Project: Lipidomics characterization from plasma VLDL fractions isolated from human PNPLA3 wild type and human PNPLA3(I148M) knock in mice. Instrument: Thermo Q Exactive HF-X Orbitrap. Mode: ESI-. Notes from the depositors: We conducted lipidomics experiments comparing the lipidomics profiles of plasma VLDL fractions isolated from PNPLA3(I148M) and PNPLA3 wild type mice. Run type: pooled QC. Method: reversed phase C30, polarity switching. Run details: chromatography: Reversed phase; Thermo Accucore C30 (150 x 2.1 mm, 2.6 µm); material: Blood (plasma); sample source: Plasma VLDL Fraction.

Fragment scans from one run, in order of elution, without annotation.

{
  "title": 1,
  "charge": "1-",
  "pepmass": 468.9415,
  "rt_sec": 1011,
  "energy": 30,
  "ions": [[59.0127, 100], [62.0023, 27], [75.0075, 35], [91.0210, 38], [106.1037, 28], [176.9772, 24], [200.0207, 30], [443.2099, 26]]
}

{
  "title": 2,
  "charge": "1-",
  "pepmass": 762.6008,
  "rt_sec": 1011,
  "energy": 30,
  "ions": [[61.9872, 100], [90.9872, 5], [97.0769, 5], [112.9847, 6], [133.0461, 5], [257.7904, 5], [370.2330, 4], [472.7063, 4], [580.0114, 4]]
}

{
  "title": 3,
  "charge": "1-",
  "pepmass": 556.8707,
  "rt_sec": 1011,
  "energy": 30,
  "ions": [[78.9988, 6], [91.0210, 6], [93.0166, 29], [112.1241, 6], [135.8322, 6], [210.2420, 100], [236.8474, 5], [250.3135, 6], [292.1074, 7], [429.1822, 6]]
}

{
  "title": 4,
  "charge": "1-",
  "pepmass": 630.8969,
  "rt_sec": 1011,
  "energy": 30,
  "ions": [[83.8653, 23], [210.2264, 100], [210.2446, 49], [210.2681, 33], [452.0410, 22], [463.9338, 26], [491.5818, 26], [529.6008, 26]]
}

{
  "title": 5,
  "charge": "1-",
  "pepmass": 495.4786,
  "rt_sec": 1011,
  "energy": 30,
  "ions": [[54.0283, 4], [59.0127, 87], [61.0706, 4], [69.0640, 4], [87.0440, 7], [110.1320, 4], [123.0704, 4], [129.0784, 4], [152.9610, 4], [221.0570, 4], [265.1064, 5], [308.8576, 6], [369.7605, 4], [407.8336, 4], [441.3690, 4], [449.4738, 8], [451.4513, 31], [465.4670, 57], [478.8523, 5], [495.4778, 100]]
}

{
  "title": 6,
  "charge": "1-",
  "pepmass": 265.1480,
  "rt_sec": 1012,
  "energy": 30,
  "ions": [[69.9966, 3], [74.8749, 3], [96.9590, 15], [100.1069, 3], [112.9846, 4], [126.1184, 3], [129.0125, 5], [162.0809, 4], [208.1592, 3], [249.8058, 3], [265.1479, 100]]
}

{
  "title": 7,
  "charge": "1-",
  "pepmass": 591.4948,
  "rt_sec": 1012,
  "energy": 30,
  "ions": [[51.9401, 8], [56.0746, 9], [78.9710, 8], [78.9737, 7], [112.9085, 8], [162.0805, 11], [165.2140, 7], [210.8173, 100], [274.0284, 7], [492.7352, 8], [523.5114, 20]]
}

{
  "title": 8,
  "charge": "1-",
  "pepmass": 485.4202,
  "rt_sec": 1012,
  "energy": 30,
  "ions": [[53.9353, 7], [75.9449, 8], [91.0210, 8], [93.0167, 31], [113.0599, 9], [141.9010, 9], [186.9696, 8], [229.2891, 9], [261.9758, 8], [276.9123, 8], [307.8335, 8], [330.3198, 8], [372.7953, 8], [393.3742, 14], [461.5139, 8], [465.4139, 12], [485.4198, 100]]
}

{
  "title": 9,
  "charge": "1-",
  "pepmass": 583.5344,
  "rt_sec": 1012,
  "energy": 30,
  "ions": [[57.0247, 7], [84.9618, 7], [91.0209, 16], [93.0166, 47], [113.0126, 7], [366.6881, 6], [503.1192, 7], [563.5222, 11], [583.5287, 100]]
}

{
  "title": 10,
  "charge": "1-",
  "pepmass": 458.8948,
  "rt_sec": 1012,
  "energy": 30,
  "ions": [[83.9143, 10], [113.1388, 11], [138.1680, 10], [210.9960, 42], [211.0089, 100], [274.2279, 12], [344.8762, 13], [446.1248, 11]]
}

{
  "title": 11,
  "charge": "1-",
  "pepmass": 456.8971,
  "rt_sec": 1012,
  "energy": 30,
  "ions": [[52.9547, 7], [93.0166, 16], [115.9980, 9], [162.0848, 10], [210.9067, 100], [210.9244, 13], [343.2458, 9], [381.0707, 10]]
}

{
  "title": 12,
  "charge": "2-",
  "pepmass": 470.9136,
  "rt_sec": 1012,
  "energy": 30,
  "ions": [[77.2299, 36], [91.0210, 62], [93.0168, 36], [94.1939, 33], [117.6870, 30], [120.9735, 30], [153.6965, 31], [153.7991, 31], [167.0718, 30], [179.4981, 35], [210.8908, 97], [210.8963, 100], [210.9141, 58], [214.5808, 54], [214.5918, 100], [302.5981, 67], [338.7119, 44], [361.3471, 44], [379.3580, 74], [391.6257, 41], [425.8333, 41], [725.3682, 32]]
}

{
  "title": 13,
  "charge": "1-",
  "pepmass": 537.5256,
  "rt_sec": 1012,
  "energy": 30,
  "ions": [[59.0127, 100], [73.0283, 4], [91.0210, 5], [507.5146, 40], [511.8077, 4], [537.5250, 54]]
}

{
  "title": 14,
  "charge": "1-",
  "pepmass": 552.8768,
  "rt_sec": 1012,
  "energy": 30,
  "ions": [[52.9496, 6], [59.0127, 30], [82.9871, 6], [90.9731, 6], [91.0210, 20], [114.8666, 7], [131.1612, 6], [196.0396, 6], [210.2539, 19], [210.2659, 100], [323.3584, 8], [469.9145, 7], [508.5212, 8], [522.5334, 16], [537.4698, 15]]
}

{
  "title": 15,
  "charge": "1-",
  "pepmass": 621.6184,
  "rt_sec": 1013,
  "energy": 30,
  "ions": [[59.0127, 30], [66.9363, 9], [91.0210, 10], [121.0292, 7], [156.0768, 8], [162.0773, 9], [210.8978, 100], [210.9090, 13], [225.8058, 8], [252.0613, 8], [254.1028, 8], [295.8423, 9], [309.0958, 8], [327.0761, 8], [327.0988, 8], [347.9455, 9], [537.4725, 14], [621.6220, 20]]
}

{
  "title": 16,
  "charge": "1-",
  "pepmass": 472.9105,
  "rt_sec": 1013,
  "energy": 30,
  "ions": [[68.9493, 75], [102.0208, 88], [198.9559, 88], [279.8896, 76], [327.2155, 78], [430.1817, 82], [437.4492, 100]]
}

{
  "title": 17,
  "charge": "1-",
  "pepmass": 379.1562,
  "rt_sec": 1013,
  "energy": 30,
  "ions": [[77.0631, 7], [85.9016, 7], [117.0786, 8], [174.9555, 63], [223.8785, 7], [237.2295, 7], [264.7756, 7], [311.1692, 100], [347.3935, 6]]
}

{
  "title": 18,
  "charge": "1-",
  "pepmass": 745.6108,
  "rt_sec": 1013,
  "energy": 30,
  "ions": [[112.9846, 93], [420.3933, 62], [520.1443, 71], [684.4424, 74], [699.6040, 100]]
}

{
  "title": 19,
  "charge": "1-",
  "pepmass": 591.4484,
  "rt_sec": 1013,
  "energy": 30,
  "ions": [[59.0128, 15], [61.9873, 16], [75.8895, 12], [84.9089, 12], [210.9244, 63], [210.9368, 100], [388.0956, 13], [406.7769, 15], [507.8986, 16], [523.5098, 37], [545.4428, 23]]
}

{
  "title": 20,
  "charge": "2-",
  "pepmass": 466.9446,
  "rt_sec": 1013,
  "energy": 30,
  "ions": [[78.9051, 8], [79.5715, 9], [87.0440, 17], [121.8078, 8], [126.1131, 8], [149.6210, 9], [212.2601, 64], [233.2745, 8], [242.6742, 8], [262.9263, 10], [293.8199, 10], [302.5962, 19], [305.0868, 11], [317.0704, 8], [333.9128, 9], [370.7094, 8], [423.4207, 100], [437.4368, 69], [449.4366, 8]]
}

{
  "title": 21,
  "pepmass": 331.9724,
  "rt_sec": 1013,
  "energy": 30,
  "ions": [[51.0010, 11], [51.9668, 11], [110.8794, 12], [128.0092, 100], [195.9846, 13], [195.9964, 16], [212.2457, 34], [212.2659, 12], [217.9792, 36], [294.2310, 10]]
}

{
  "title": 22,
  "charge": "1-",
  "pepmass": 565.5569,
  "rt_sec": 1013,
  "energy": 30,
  "ions": [[59.0127, 100], [91.0211, 11], [102.9023, 8], [103.0867, 7], [211.1590, 13], [211.1694, 80], [211.2236, 8], [221.8573, 7], [309.3792, 7], [535.5453, 34], [565.5577, 52]]
}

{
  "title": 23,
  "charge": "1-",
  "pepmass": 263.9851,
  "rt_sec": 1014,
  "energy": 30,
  "ions": [[128.0091, 100], [195.9851, 5], [213.1040, 5], [213.1158, 14]]
}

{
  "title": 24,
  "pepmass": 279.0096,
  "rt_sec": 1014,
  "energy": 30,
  "ions": [[128.0092, 100], [215.1145, 6], [232.9242, 10]]
}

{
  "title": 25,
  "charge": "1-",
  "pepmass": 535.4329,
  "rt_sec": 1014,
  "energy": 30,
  "ions": [[64.0956, 51], [166.1474, 47], [218.2505, 47], [434.9034, 45], [462.3154, 59], [467.4466, 100]]
}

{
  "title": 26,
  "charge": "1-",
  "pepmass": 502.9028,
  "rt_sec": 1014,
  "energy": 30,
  "ions": [[51.9752, 77], [73.9957, 79], [111.9467, 88], [146.9297, 100], [190.0715, 80], [207.1511, 77], [261.2223, 85], [351.9857, 83], [402.7296, 81]]
}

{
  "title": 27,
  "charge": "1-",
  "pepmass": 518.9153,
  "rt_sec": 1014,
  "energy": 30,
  "ions": [[50.0964, 8], [57.1717, 7], [58.6082, 8], [71.7780, 8], [89.5152, 7], [92.2625, 8], [101.6919, 7], [109.0560, 8], [182.6286, 9], [202.1441, 9], [210.6371, 100], [210.6504, 15], [231.3884, 8], [247.4154, 9], [284.6559, 10], [302.6022, 27], [425.6390, 8]]
}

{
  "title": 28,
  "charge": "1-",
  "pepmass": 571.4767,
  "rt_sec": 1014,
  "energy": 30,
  "ions": [[71.0784, 10], [91.0211, 13], [201.8943, 10], [210.2645, 100], [276.1936, 11], [282.0819, 10], [410.6692, 10]]
}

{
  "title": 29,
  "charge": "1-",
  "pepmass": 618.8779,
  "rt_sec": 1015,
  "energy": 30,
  "ions": [[61.9873, 47], [71.9194, 24], [89.9266, 20], [101.9952, 20], [115.9195, 37], [128.9488, 25], [141.0035, 20], [150.9881, 34], [210.2398, 32], [210.2603, 100], [249.0250, 27], [254.1305, 22], [436.0505, 27], [508.8374, 23], [517.8979, 27], [529.5058, 26]]
}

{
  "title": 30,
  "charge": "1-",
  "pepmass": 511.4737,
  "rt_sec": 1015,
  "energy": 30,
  "ions": [[51.9772, 10], [59.0128, 22], [61.9932, 11], [91.0210, 19], [162.0502, 10], [215.9258, 9], [251.9660, 10], [317.1072, 10], [344.9741, 10], [358.2712, 11], [441.1678, 10], [481.4889, 12], [495.4229, 25], [511.4721, 100]]
}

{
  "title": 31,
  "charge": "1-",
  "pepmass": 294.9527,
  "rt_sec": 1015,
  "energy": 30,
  "ions": [[61.9493, 10], [100.9326, 27], [115.9197, 32], [130.9825, 12], [139.1496, 10], [154.1870, 10], [158.9780, 100], [171.7906, 9], [212.7990, 12], [212.8257, 13]]
}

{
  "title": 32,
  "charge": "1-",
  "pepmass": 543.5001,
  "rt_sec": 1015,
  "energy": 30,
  "ions": [[59.9575, 8], [76.9119, 8], [155.1152, 9], [207.2153, 9], [210.8191, 16], [210.8312, 100], [305.2449, 12], [306.9926, 11], [386.8104, 9], [429.7038, 10], [442.1023, 10], [458.3338, 10]]
}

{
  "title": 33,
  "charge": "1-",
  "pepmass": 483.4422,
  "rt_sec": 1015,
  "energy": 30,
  "ions": [[59.0127, 8], [72.9921, 9], [75.0077, 8], [85.0284, 7], [91.0209, 21], [97.9663, 5], [128.0176, 5], [130.8287, 5], [137.9361, 5], [305.9727, 5], [308.2958, 5], [393.4085, 7], [467.3918, 13], [483.4419, 100]]
}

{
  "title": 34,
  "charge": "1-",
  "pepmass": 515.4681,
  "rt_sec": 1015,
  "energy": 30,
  "ions": [[61.9993, 87], [162.0338, 89], [220.1793, 100], [281.0089, 89], [286.3334, 89], [326.6770, 93], [346.7596, 92], [391.7497, 84], [448.8033, 97]]
}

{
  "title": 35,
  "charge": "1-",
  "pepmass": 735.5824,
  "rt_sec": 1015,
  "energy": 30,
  "ions": [[81.9310, 100], [112.9847, 87], [128.0088, 90], [192.0351, 99], [300.9272, 75], [336.7802, 89], [351.8873, 93], [464.2686, 87], [488.5050, 76]]
}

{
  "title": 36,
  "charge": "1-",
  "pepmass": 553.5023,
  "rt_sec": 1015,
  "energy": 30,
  "ions": [[58.9327, 12], [74.9898, 10], [77.0373, 10], [91.0209, 100], [93.0003, 13], [98.0253, 12], [108.0332, 11], [191.1466, 11], [252.9650, 13], [280.8007, 13], [461.4733, 15], [463.8308, 14], [537.4711, 98], [553.5091, 21]]
}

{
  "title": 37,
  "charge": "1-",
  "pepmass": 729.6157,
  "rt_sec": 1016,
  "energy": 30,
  "ions": [[55.3796, 20], [57.7728, 17], [66.1968, 18], [69.4490, 17], [70.5837, 16], [78.4964, 19], [140.7559, 21], [173.5920, 18], [176.6439, 17], [187.8416, 18], [199.5716, 18], [211.0231, 17], [213.5438, 100], [240.2328, 19], [256.3861, 20], [302.6020, 26], [316.3970, 18], [401.6214, 17]]
}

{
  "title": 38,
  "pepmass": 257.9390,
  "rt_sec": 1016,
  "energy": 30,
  "ions": [[54.0775, 1], [92.0629, 2], [128.0092, 30], [145.9407, 3], [171.9560, 3], [194.1246, 1], [212.7592, 8], [223.9453, 1], [240.7864, 2], [257.9389, 100]]
}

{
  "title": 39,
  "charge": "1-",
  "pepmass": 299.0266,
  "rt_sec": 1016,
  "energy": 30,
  "ions": [[54.0750, 7], [81.9076, 8], [93.9607, 9], [153.0516, 9], [212.8253, 8], [281.7812, 10], [282.9953, 71], [299.0266, 100]]
}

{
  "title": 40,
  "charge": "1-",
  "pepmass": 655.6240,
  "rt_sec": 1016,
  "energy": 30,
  "ions": [[61.9933, 61], [91.0210, 100], [96.0620, 63], [117.0109, 69], [154.1472, 74], [253.2433, 69], [257.7508, 65], [315.2735, 90]]
}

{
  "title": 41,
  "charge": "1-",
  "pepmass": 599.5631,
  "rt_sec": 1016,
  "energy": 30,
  "ions": [[83.9250, 74], [91.0210, 74], [315.7139, 86], [325.3025, 93], [469.7053, 100], [521.3218, 98]]
}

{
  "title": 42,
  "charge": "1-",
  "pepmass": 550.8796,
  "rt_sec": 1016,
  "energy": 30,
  "ions": [[59.0127, 39], [109.0896, 10], [116.1458, 8], [137.0982, 9], [210.2426, 100], [210.2555, 55], [279.8745, 10], [334.0575, 11], [346.7450, 10], [456.4364, 10], [472.9495, 11], [521.5280, 13]]
}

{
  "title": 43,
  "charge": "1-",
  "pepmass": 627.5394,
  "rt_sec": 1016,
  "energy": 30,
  "ions": [[79.8349, 7], [85.5925, 6], [94.2356, 7], [182.6698, 7], [210.4684, 100], [302.5921, 23], [336.7481, 7], [489.9418, 7], [575.7220, 8]]
}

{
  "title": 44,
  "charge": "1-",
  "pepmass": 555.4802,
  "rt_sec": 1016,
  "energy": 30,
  "ions": [[54.9890, 10], [91.0210, 23], [93.0165, 100], [127.1466, 11], [218.2777, 10], [230.9931, 11], [257.8952, 10], [365.2748, 10], [463.4500, 13], [473.4359, 12], [535.4914, 27]]
}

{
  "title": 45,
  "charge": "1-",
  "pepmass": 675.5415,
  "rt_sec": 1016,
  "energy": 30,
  "ions": [[61.9873, 61], [64.0941, 68], [65.0787, 59], [82.9241, 58], [91.0211, 62], [103.8687, 59], [111.9074, 70], [150.9883, 100], [183.0554, 68], [331.8711, 68], [493.3712, 65], [504.3212, 69], [600.9321, 78]]
}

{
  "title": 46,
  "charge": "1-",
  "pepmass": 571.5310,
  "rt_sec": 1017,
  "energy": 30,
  "ions": [[66.8812, 89], [99.0263, 92], [121.1065, 78], [137.9138, 92], [240.0432, 89], [242.0050, 92], [407.8227, 97], [440.4554, 100], [472.8699, 94]]
}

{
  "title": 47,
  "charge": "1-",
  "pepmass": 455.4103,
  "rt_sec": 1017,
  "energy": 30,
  "ions": [[60.0149, 6], [75.0077, 7], [85.0284, 7], [91.0210, 12], [121.0699, 6], [227.9344, 6], [265.1782, 6], [286.8189, 7], [325.1843, 9], [392.4707, 6], [393.2384, 6], [439.3618, 10], [455.4091, 100]]
}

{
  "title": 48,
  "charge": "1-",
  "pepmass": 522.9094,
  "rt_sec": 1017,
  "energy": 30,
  "ions": [[55.9945, 9], [59.0127, 100], [60.0876, 9], [131.1416, 8], [162.0311, 8], [210.7668, 73], [210.7795, 34], [312.8644, 11], [479.4829, 36], [493.4986, 62]]
}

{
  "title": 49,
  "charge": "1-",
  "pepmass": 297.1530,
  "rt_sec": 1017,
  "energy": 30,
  "ions": [[76.0688, 1], [87.9861, 1], [121.9080, 1], [131.8520, 1], [160.9752, 1], [227.7486, 1], [232.9247, 1], [281.0161, 2], [297.1529, 100]]
}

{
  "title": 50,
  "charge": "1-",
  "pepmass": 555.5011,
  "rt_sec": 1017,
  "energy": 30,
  "ions": [[91.0210, 10], [93.0166, 43], [129.0112, 5], [141.0086, 4], [273.9347, 5], [425.2702, 5], [463.4515, 7], [522.8214, 5], [535.4911, 12], [555.4981, 100]]
}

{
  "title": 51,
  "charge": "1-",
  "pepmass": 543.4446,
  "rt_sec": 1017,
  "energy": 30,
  "ions": [[83.9398, 78], [141.1097, 85], [214.8496, 80], [275.2352, 90], [367.3089, 100], [538.4042, 90]]
}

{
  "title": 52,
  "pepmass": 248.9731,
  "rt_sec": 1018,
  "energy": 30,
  "ions": [[112.9846, 3], [154.9729, 1], [248.9730, 100]]
}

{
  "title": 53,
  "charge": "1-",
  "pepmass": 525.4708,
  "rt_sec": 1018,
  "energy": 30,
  "ions": [[59.0128, 20], [74.9897, 8], [91.0210, 92], [93.0001, 11], [95.0841, 9], [122.8968, 8], [190.0619, 9], [205.2510, 9], [289.3510, 8], [346.0562, 8], [495.5053, 10], [509.4394, 100]]
}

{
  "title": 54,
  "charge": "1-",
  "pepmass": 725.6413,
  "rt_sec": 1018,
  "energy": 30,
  "ions": [[70.0743, 84], [97.9673, 85], [110.1377, 71], [112.9849, 90], [146.0401, 85], [167.8289, 80], [262.2680, 85], [302.0938, 100], [495.0256, 84], [548.3375, 87]]
}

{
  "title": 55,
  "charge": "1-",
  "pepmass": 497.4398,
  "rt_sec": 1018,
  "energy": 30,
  "ions": [[59.0128, 11], [75.0078, 15], [91.0210, 67], [104.1350, 12], [106.0617, 10], [371.2280, 12], [387.3402, 13], [390.1071, 12], [451.0105, 14], [481.4095, 100]]
}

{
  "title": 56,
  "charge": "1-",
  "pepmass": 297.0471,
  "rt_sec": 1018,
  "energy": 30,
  "ions": [[61.0182, 16], [87.0782, 14], [120.9883, 15], [149.0087, 22], [150.1420, 15], [158.9771, 15], [160.9754, 17], [177.0455, 15], [178.8852, 14], [181.2357, 14], [212.7556, 13], [212.7766, 25], [232.9242, 22], [264.9855, 24], [281.0155, 38], [294.8256, 18], [297.0472, 100]]
}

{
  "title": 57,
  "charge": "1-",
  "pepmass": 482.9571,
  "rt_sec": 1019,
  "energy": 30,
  "ions": [[57.8925, 16], [59.0128, 100], [72.9918, 19], [87.9899, 18], [91.0210, 44], [181.0067, 15], [297.9638, 20], [366.7220, 19], [380.9842, 21], [452.4550, 22], [467.3916, 27]]
}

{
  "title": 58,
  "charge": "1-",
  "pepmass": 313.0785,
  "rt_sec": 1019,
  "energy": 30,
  "ions": [[74.9896, 5], [91.0210, 100], [210.7951, 17], [210.8082, 25], [210.8174, 5]]
}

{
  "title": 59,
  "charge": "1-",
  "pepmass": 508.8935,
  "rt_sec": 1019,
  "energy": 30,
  "ions": [[53.3972, 4], [59.0127, 100], [199.4488, 5], [210.3451, 12], [210.3547, 62], [302.5897, 13], [323.7460, 4], [479.4832, 50]]
}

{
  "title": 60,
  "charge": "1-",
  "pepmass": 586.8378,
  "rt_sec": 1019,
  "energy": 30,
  "ions": [[52.9693, 67], [56.0324, 69], [148.8193, 58], [162.0268, 100], [162.1985, 70], [171.8754, 72], [184.0785, 71], [184.1790, 72], [359.7487, 93], [380.9462, 92], [400.4775, 82], [447.2956, 69], [467.9743, 68], [503.9197, 72]]
}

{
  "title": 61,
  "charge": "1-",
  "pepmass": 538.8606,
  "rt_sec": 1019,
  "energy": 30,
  "ions": [[59.0127, 100], [59.0902, 8], [59.9709, 8], [91.0210, 19], [96.9924, 9], [101.0457, 8], [116.9924, 8], [210.2420, 42], [210.2544, 94], [311.9847, 9], [315.8817, 11], [355.4104, 9], [508.5185, 23], [523.4539, 18]]
}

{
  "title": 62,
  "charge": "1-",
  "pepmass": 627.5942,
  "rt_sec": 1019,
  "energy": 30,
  "ions": [[74.0399, 72], [87.9466, 88], [144.0281, 76], [162.0512, 93], [246.1862, 81], [400.3225, 84], [418.0754, 85], [420.6852, 82], [454.4842, 100]]
}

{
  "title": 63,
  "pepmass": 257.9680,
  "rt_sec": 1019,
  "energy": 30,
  "ions": [[61.9920, 5], [128.0092, 100], [145.9407, 11], [171.9559, 11], [243.8295, 5]]
}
